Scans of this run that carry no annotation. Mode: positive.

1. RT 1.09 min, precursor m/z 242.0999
242.098 ... 100 / 224.127 ... 7 / 224.089 ... 6 / 182.117 ... 5 / 224.163 ... 5 / 201.073 ... 4 / 196.133 ... 3 / 225.121 ... 3 / 197.090 ... 3 / 124.076 ... 3 / 150.091 ... 3 / 210.074 ... 3 / 225.086 ... 3 / 164.069 ... 3

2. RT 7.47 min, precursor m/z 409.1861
271.133 ... 100 / 299.128 ... 86 / 331.154 ... 85 / 257.117 ... 72 / 285.149 ... 70 / 317.139 ... 70 / 409.190 ... 68 / 313.144 ... 67 / 229.122 ... 66 / 253.123 ... 64 / 359.149 ... 64 / 211.112 ... 63 / 377.161 ... 59 / 243.138 ... 58

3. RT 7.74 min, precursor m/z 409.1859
331.154 ... 100 / 299.128 ... 81 / 271.133 ... 79 / 257.118 ... 68 / 229.122 ... 62 / 253.123 ... 59 / 359.149 ... 58 / 317.139 ... 55 / 211.112 ... 55 / 285.149 ... 54 / 313.144 ... 54 / 215.107 ... 50 / 239.107 ... 49 / 285.113 ... 48

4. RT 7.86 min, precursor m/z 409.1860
271.134 ... 100 / 331.154 ... 83 / 299.129 ... 78 / 409.191 ... 73 / 317.139 ... 72 / 257.117 ... 69 / 359.150 ... 68 / 229.123 ... 64 / 313.144 ... 61 / 377.159 ... 58 / 243.138 ... 58 / 215.107 ... 54 / 211.113 ... 53 / 253.122 ... 53

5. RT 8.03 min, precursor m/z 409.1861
271.134 ... 100 / 299.128 ... 96 / 331.154 ... 92 / 409.190 ... 87 / 377.161 ... 83 / 317.139 ... 81 / 257.117 ... 81 / 229.122 ... 81 / 253.122 ... 80 / 359.149 ... 64 / 285.113 ... 59 / 239.107 ... 57 / 243.138 ... 56 / 313.144 ... 55

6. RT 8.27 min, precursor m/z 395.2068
257.118 ... 100 / 317.175 ... 96 / 215.107 ... 85 / 303.123 ... 78 / 229.122 ... 75 / 243.102 ... 74 / 285.112 ... 70 / 147.081 ... 69 / 119.086 ... 69 / 285.149 ... 68 / 317.139 ... 65 / 299.165 ... 60 / 147.117 ... 59 / 171.117 ... 57

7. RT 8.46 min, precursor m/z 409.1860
317.139 ... 100 / 299.128 ... 96 / 271.133 ... 88 / 331.154 ... 69 / 377.159 ... 69 / 409.190 ... 68 / 229.123 ... 68 / 257.117 ... 68 / 285.113 ... 61 / 215.107 ... 58 / 243.138 ... 55 / 345.133 ... 54 / 359.149 ... 53 / 239.108 ... 51

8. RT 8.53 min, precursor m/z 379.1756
379.174 ... 100 / 301.144 ... 94 / 241.123 ... 91 / 287.128 ... 90 / 227.107 ... 83 / 347.149 ... 76 / 199.112 ... 72 / 259.134 ... 72 / 171.117 ... 69 / 213.127 ... 66 / 269.118 ... 66 / 245.117 ... 60 / 273.149 ... 60 / 319.155 ... 59

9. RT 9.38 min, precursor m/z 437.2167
327.160 ... 100 / 285.149 ... 86 / 405.196 ... 84 / 267.138 ... 73 / 345.171 ... 72 / 229.122 ... 71 / 239.143 ... 70 / 299.164 ... 70 / 243.137 ... 67 / 359.187 ... 62 / 257.117 ... 61 / 295.133 ... 61 / 109.065 ... 60 / 309.149 ... 59

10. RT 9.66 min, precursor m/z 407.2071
315.159 ... 100 / 255.138 ... 74 / 375.180 ... 73 / 297.149 ... 70 / 269.154 ... 68 / 329.175 ... 63 / 407.213 ... 60 / 343.155 ... 58 / 241.123 ... 58 / 283.133 ... 53 / 357.170 ... 50 / 209.133 ... 50 / 347.186 ... 47 / 237.127 ... 45

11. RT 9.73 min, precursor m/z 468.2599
419.214 ... 100 / 359.186 ... 84 / 341.175 ... 83 / 401.198 ... 82 / 373.203 ... 67 / 387.182 ... 65 / 281.154 ... 62 / 327.160 ... 59 / 359.148 ... 58 / 184.074 ... 54 / 313.181 ... 53 / 299.165 ... 48 / 309.149 ... 47 / 433.224 ... 47

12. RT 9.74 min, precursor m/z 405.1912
405.188 ... 100 / 302.225 ... 56 / 313.143 ... 35 / 267.138 ... 31 / 373.163 ... 31 / 327.158 ... 30 / 225.128 ... 26 / 345.170 ... 25 / 295.133 ... 24 / 211.112 ... 24 / 313.181 ... 23 / 327.196 ... 23 / 285.149 ... 22 / 253.124 ... 22

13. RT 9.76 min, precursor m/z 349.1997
349.200 ... 100 / 229.122 ... 22 / 317.176 ... 21 / 271.170 ... 19 / 257.153 ... 18 / 289.144 ... 18 / 215.107 ... 17 / 257.118 ... 16 / 243.138 ... 16 / 289.180 ... 15 / 187.112 ... 14 / 229.158 ... 14 / 317.139 ... 13 / 159.117 ... 13

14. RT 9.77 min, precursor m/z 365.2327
333.170 ... 100 / 255.138 ... 92 / 273.149 ... 86 / 287.165 ... 76 / 227.143 ... 68 / 245.154 ... 67 / 185.133 ... 62 / 301.145 ... 59 / 231.138 ... 59 / 213.127 ... 57 / 259.134 ... 52 / 157.101 ... 51 / 315.160 ... 50 / 241.123 ... 48

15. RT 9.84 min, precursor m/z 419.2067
419.205 ... 100 / 327.160 ... 57 / 387.180 ... 44 / 267.138 ... 38 / 281.154 ... 37 / 309.149 ... 34 / 285.149 ... 33 / 299.164 ... 32 / 359.186 ... 32 / 225.128 ... 28 / 171.117 ... 27 / 313.144 ... 26 / 119.086 ... 25 / 271.133 ... 25

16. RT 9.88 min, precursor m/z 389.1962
389.194 ... 100 / 329.175 ... 63 / 357.170 ... 62 / 297.149 ... 61 / 251.143 ... 51 / 269.154 ... 50 / 255.138 ... 45 / 237.128 ... 42 / 311.164 ... 42 / 279.138 ... 38 / 197.132 ... 37 / 209.133 ... 34 / 119.086 ... 33 / 223.148 ... 30

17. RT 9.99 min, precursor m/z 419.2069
419.205 ... 100 / 327.159 ... 45 / 267.138 ... 36 / 281.154 ... 31 / 387.177 ... 31 / 107.086 ... 30 / 299.165 ... 30 / 119.086 ... 29 / 285.149 ... 28 / 341.174 ... 28 / 211.112 ... 27 / 239.144 ... 27 / 171.117 ... 27 / 253.123 ... 26

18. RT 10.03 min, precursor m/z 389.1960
389.194 ... 100 / 297.149 ... 78 / 357.170 ... 68 / 311.164 ... 61 / 269.154 ... 56 / 329.175 ... 54 / 251.145 ... 51 / 209.132 ... 47 / 237.128 ... 41 / 255.139 ... 40 / 279.138 ... 39 / 227.144 ... 35 / 171.117 ... 35 / 223.149 ... 35

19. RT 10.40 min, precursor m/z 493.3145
493.313 ... 100 / 107.086 ... 19 / 123.081 ... 19 / 357.146 ... 17 / 81.071 ... 16 / 119.086 ... 16 / 93.071 ... 15 / 109.102 ... 15 / 203.107 ... 14 / 173.133 ... 14 / 109.065 ... 14 / 149.096 ... 13 / 95.050 ... 13 / 131.085 ... 13

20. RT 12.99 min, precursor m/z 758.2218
299.062 ... 100 / 91.058 ... 38 / 359.029 ... 37 / 167.056 ... 32 / 239.095 ... 24 / 225.043 ... 20 / 149.045 ... 19 / 344.977 ... 16 / 281.051 ... 12 / 355.070 ... 12 / 415.037 ... 11 / 285.010 ... 10 / 221.084 ... 9 / 429.089 ... 8

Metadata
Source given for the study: environmental samples
Acquired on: Q Exactive
Study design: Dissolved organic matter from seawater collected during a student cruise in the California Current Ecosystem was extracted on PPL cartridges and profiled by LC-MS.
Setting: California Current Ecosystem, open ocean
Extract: solid-phase extraction, PPL cartridge
Material: seawater dissolved organic matter
Data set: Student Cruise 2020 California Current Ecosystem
